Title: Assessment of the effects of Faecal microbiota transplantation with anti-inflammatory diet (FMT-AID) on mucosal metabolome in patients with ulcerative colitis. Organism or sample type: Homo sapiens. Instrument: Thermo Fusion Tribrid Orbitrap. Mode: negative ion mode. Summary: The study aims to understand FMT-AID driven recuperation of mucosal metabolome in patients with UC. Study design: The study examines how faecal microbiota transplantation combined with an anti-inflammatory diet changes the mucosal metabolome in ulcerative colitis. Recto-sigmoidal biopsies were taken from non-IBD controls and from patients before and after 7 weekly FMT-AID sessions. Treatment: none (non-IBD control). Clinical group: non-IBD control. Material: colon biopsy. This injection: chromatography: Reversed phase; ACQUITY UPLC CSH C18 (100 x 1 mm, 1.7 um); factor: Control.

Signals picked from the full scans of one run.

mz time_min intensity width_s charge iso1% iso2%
78.9187 2.20 7.5e3 12 - - -
312.9692 2.20 5.8e3 7 - - -
152.0231 2.23 9.9e4 14 - - -
303.0597 2.23 8.3e4 11 - - -
280.9842 2.23 6.4e4 14 - - -
250.9515 2.23 5.8e4 12 - - -
325.0414 2.23 5.7e4 9 - - -
108.0202 2.23 4.0e4 12 - - -
289.0194 2.23 3.1e4 12 - - -
204.9424 2.23 2.4e4 21 - - -
267.0252 2.23 2.2e4 25 - - -
267.0373 2.23 1.8e4 12 - - -
161.0091 2.23 1.8e4 27 - - -
150.0182 2.23 1.6e4 14 - - -
348.9717 2.23 1.5e4 11 - - -
290.9442 2.23 1.4e4 16 - - -
248.9937 2.23 1.2e4 14 - - -
351.0714 2.23 1.2e4 9 - - -
298.9569 2.23 1.1e4 9 - - -
305.9317 2.23 9.8e3 18 - - -
238.9129 2.23 7.6e3 7 - - -
231.0148 2.23 7.5e3 14 - - -
249.0032 2.26 5.3e4 14 - - -
151.0295 2.26 4.3e4 12 - - -
151.0464 2.26 4.0e4 9 - - -
151.0226 2.26 3.9e4 7 - - -
287.0012 2.26 3.4e4 12 - - -
270.9757 2.26 3.2e4 12 - - -
91.0132 2.26 3.2e4 20 - - -
236.0038 2.26 2.7e4 14 - - -
244.9617 2.26 2.5e4 25 - - -
270.9851 2.26 2.5e4 14 - - -
313.9593 2.26 1.4e4 11 - - -
295.0935 2.26 1.2e4 18 - - -
263.0398 2.26 1.1e4 7 - - -
151.0317 2.26 1.0e4 7 - - -
296.9567 2.26 9.8e3 9 - - -
352.8537 2.26 7.0e3 18 - - -
114.0559 2.26 6.7e3 32 - - -
234.9531 2.26 6.1e3 9 - - -
280.0690 2.29 1.7e4 30 - - -
312.9490 2.29 1.0e4 21 - - -
322.9887 2.29 9.9e3 16 - - -
365.8841 2.29 7.0e3 20 - - -
133.0505 2.29 7.0e3 11 - - -
90.9975 2.29 5.8e3 7 - - -
182.9911 2.32 7.4e4 27 - - -
243.0692 2.32 1.5e4 18 - - -
448.0769 2.32 1.5e4 50 - - -
160.0662 2.32 9.6e3 160 - - -
196.8852 2.32 5.9e3 9 - - -
418.0970 2.35 5.3e4 57 - - -
316.0415 2.35 4.8e4 16 - - -
196.0227 2.35 4.6e4 16 - - -
300.0256 2.35 1.4e4 16 - - -
456.0839 2.35 1.4e4 16 - - -
486.0844 2.35 9.6e3 44 - - -
98.9489 2.35 8.7e3 23 - - -
384.0291 2.35 8.1e3 18 - - -
105.9603 2.35 8.0e3 110 - - -
209.9269 2.35 7.5e3 20 - - -
90.9082 2.35 4.6e3 14 - - -
383.1226 2.38 4.8e4 12 1 19 -
310.0246 2.38 4.0e4 16 - - -
443.1075 2.38 2.3e4 21 - - -
324.9892 2.38 1.4e4 14 - - -
370.9947 2.38 1.3e4 28 - - -
250.9787 2.38 1.2e4 25 - - -
196.0615 2.38 8.8e3 18 - - -
327.9973 2.38 7.0e3 14 - - -
448.0862 2.38 6.7e3 18 - - -
112.0039 2.38 6.4e3 20 - - -
106.0225 2.38 6.0e3 16 - - -
383.1145 2.41 2.7e4 14 - - -
378.0120 2.41 1.8e4 18 - - -
523.0535 2.41 1.3e4 16 - - -
114.9897 2.41 8.9e3 27 - - -
297.1193 2.41 7.3e3 12 - - -
90.9937 2.44 3.1e4 14 - - -
424.1364 2.44 2.5e4 16 - - -
514.1058 2.44 8.3e3 12 - - -
446.1184 2.44 6.6e3 12 - - -
305.0446 2.44 6.6e3 18 - - -
148.0073 2.44 6.1e3 9 - - -
175.0248 2.44 5.5e3 7 - - -
317.0632 2.47 1.1e4 16 - - -
361.0891 2.50 8.3e4 28 1 14 -
189.0404 2.50 7.1e4 14 - - -
243.0693 2.50 4.6e4 20 - - -
110.0246 2.50 4.3e4 28 - - -
289.0603 2.50 3.2e4 20 - - -
289.0133 2.50 2.9e4 25 - - -
243.0203 2.50 2.5e4 25 - - -
306.0685 2.50 1.1e4 20 - - -
302.0549 2.50 9.9e3 9 - - -
359.0039 2.50 9.6e3 23 - - -
279.0481 2.50 7.5e3 14 - - -
289.0583 2.53 5.2e4 20 - - -
88.0402 2.53 5.2e4 14 - - -
290.0654 2.53 5.1e4 18 - - -
200.0564 2.53 4.6e4 23 - - -
244.0595 2.53 4.4e4 20 - - -
198.0384 2.53 3.5e4 14 - - -
594.1792 2.53 2.5e4 23 - - -
373.0203 2.53 2.5e4 25 - - -
299.1348 2.53 2.1e4 20 - - -
289.0556 2.53 1.9e4 21 - - -
304.1154 2.53 1.6e4 14 - - -
260.0089 2.53 1.3e4 9 - - -
303.0432 2.53 1.2e4 18 - - -
487.1320 2.53 1.1e4 14 - - -
289.0530 2.53 1.0e4 20 - - -
289.0856 2.53 9.2e3 20 - - -
289.0829 2.53 9.0e3 20 - - -
268.0625 2.53 8.5e3 18 - - -
363.0117 2.53 7.7e3 21 - - -
289.0330 2.53 7.2e3 9 - - -
473.0740 2.56 6.0e4 18 1 21 -
325.0445 2.56 4.7e4 20 1 11 -
243.0699 2.56 4.2e4 14 - - -
331.0785 2.56 3.2e4 23 - - -
269.0590 2.56 3.0e4 27 - - -
540.0438 2.56 2.7e4 12 - - -
342.9874 2.56 1.9e4 35 - - -
361.9977 2.56 1.7e4 14 - - -
349.0890 2.56 1.6e4 18 - - -
307.0553 2.56 1.5e4 23 - - -
72.2667 2.56 1.4e4 21 - - -
419.0260 2.56 1.3e4 23 - - -
441.0077 2.56 1.2e4 27 - - -
259.0573 2.56 1.1e4 16 - - -
327.0239 2.56 1.0e4 30 - - -
385.9896 2.56 9.1e3 18 - - -
335.0734 2.56 9.1e3 23 - - -
359.0314 2.56 8.6e3 23 - - -
72.2674 2.56 8.2e3 11 - - -
350.9952 2.56 7.9e3 23 - - -
369.0083 2.56 7.7e3 21 - - -
231.0201 2.56 7.6e3 25 - - -
243.0981 2.56 7.6e3 11 - - -
363.0213 2.56 7.5e3 21 - - -
430.9993 2.56 7.4e3 12 - - -
280.0361 2.56 6.8e3 20 - - -
344.9874 2.56 6.7e3 23 - - -
91.0131 2.59 3.5e4 14 - - -
289.1220 2.59 3.3e4 11 - - -
243.1041 2.59 2.9e4 11 - - -
455.9723 2.59 2.4e4 34 - - -
140.0352 2.59 1.9e4 60 - - -
437.9673 2.59 1.9e4 35 - - -
290.3784 2.59 1.2e4 7 - - -
243.0729 2.59 1.1e4 16 - - -
275.0521 2.59 9.4e3 12 - - -
347.0265 2.59 8.4e3 16 - - -
130.0872 2.62 5.3e4 50 - - -
173.5380 2.62 3.7e4 9 - - -
406.1045 2.62 2.1e4 27 - - -
541.0612 2.62 1.2e4 18 - - -
409.0269 2.62 1.0e4 21 - - -
306.0475 2.62 8.9e3 9 - - -
419.1004 2.62 7.9e3 51 - - -
363.1073 2.62 7.4e3 21 - - -
217.0830 2.62 7.3e3 7 - - -
456.9904 2.62 5.7e3 12 - - -
317.0207 2.62 5.3e3 11 - - -
275.0101 2.65 5.8e4 34 - - -
321.0154 2.65 4.5e4 32 - - -
276.0177 2.65 2.1e4 28 - - -
284.0257 2.65 1.5e4 28 - - -
389.0028 2.65 1.4e4 28 - - -
260.0453 2.65 1.4e4 30 - - -
360.0991 2.65 1.1e4 25 - - -
148.9620 2.65 9.9e3 62 - - -
480.0673 2.65 9.2e3 59 - - -
173.5393 2.68 3.8e4 30 - - -
90.9937 2.68 3.4e4 12 - - -
196.9855 2.68 2.0e4 55 - - -
278.0182 2.68 2.0e4 32 - - -
370.9977 2.68 1.4e4 16 - - -
342.9972 2.68 9.8e3 28 - - -
166.0145 2.68 9.7e3 96 - - -
280.0138 2.68 8.6e3 25 - - -
177.0210 2.68 7.9e3 32 - - -
154.9961 2.68 4.8e3 32 - - -
191.9463 2.71 3.2e4 44 - - -
204.9667 2.71 1.5e4 96 - - -
326.9719 2.71 1.0e4 30 - - -
88.0120 2.71 1.0e4 393 - - -
206.9677 2.71 9.3e3 67 - - -
252.9164 2.71 9.1e3 39 - - -
243.1066 2.71 8.9e3 18 - - -
289.1253 2.71 8.9e3 18 - - -
196.8851 2.71 6.9e3 37 - - -
75.0013 2.71 6.2e3 25 - - -
88.9879 2.74 8.0e4 103 - - -
157.9008 2.74 4.3e4 55 - - -
98.9557 2.74 3.7e4 154 - - -
89.0339 2.74 1.4e4 14 - - -
118.9984 2.74 1.2e4 98 - - -
234.9773 2.74 8.5e3 83 - - -
